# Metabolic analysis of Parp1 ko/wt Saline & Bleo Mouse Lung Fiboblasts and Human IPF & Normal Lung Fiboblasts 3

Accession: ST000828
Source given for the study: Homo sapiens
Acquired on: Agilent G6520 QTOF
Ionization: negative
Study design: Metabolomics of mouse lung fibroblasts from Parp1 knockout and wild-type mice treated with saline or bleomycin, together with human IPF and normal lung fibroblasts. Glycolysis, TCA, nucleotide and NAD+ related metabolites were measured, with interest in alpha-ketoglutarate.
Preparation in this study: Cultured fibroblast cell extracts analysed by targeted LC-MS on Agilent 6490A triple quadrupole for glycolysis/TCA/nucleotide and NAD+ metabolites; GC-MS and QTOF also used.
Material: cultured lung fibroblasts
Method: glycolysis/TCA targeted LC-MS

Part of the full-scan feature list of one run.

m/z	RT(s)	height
989.016	725	4.9e2
581.957	726	1.0e3
174.989	726	8.1e2
387.019	726	7.3e2
1177.240	726	6.1e2
709.944	726	5.9e2
258.919	727	5.6e2
177.037	728	6.3e2
130.085	728	6.1e2
221.021	728	4.9e2
1063.025	731	6.6e2
130.089	732	7.1e2
187.095	732	5.4e2
388.131	733	5.1e2
232.921	736	9.2e2
235.180	736	7.2e2
208.069	737	7.5e2
1008.004	738	6.0e2
118.970	739	6.2e2
270.937	739	5.0e2
195.033	740	6.5e2
135.030	740	6.2e2
423.091	740	5.6e2
138.018	740	5.4e2
299.005	742	7.9e2
262.060	742	5.3e2
173.954	745	5.8e2
195.810	746	1.1e3
117.014	746	6.9e2
250.038	746	6.6e2
255.824	746	5.0e2
982.425	747	5.5e2
347.086	748	5.5e2
982.294	749	7.9e2
132.899	751	8.4e2
417.070	751	6.2e2
258.921	752	5.5e2
173.958	752	5.2e2
978.981	754	4.9e2
92.927	755	8.8e2
